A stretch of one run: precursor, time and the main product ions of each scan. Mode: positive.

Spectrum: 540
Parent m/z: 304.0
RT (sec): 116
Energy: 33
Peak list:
  111.1/2
  122.1/2
  172.0/2
  184.9/1
  199.0/22
  271.1/1
  271.9/1
  285.2/5
  286.2/19
  286.9/100
  294.2/1

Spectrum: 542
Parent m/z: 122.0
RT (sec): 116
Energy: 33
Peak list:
  104.9/100
  122.0/34

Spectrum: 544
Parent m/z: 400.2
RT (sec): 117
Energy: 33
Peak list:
  121.9/100
  149.0/3
  204.8/2
  279.1/34

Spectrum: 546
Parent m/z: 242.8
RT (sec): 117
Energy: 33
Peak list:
  105.0/6
  121.9/100
  196.2/2
  224.1/1
  225.2/2

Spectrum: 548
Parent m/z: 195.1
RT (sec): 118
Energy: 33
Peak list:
  88.9/1
  105.0/8
  106.0/1
  121.9/100
  133.0/2
  134.0/2
  135.0/3
  138.0/1
  149.2/2
  151.1/1
  161.9/7
  162.9/11
  165.9/1
  167.1/2
  176.1/4
  177.0/15
  177.9/3
  179.8/1

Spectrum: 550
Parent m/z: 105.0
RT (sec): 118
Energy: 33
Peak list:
  104.1/5
  104.9/100

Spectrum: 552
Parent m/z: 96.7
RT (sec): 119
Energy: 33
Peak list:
  68.9/1
  96.9/100

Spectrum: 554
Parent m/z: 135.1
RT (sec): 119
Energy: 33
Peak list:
  88.9/100
  106.9/2
  116.9/2
  134.9/19

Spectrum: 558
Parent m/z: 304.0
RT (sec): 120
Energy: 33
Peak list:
  105.1/2
  111.1/3
  122.0/5
  199.1/22
  215.1/2
  270.9/1
  286.4/33
  287.0/100

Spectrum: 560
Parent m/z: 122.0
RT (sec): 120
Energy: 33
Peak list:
  104.9/100
  122.0/30

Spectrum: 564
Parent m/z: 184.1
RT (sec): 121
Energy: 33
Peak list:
  104.8/1
  123.9/22
  135.1/1
  136.0/2
  136.9/2
  138.1/2
  151.0/1
  155.0/1
  165.0/5
  166.1/11
  167.0/100
  168.1/2

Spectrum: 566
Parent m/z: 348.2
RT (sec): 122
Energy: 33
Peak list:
  125.0/2
  169.0/100
  180.0/10
  313.1/7
  329.2/41
  330.3/13
  330.9/28

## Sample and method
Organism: Nicotiana tabacum
Strain: White Burley
Method: LC-MS positive ion mode, Thermo LTQ
Material: leaf
Data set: M-CMV infected Nicotiana tabacum
Repository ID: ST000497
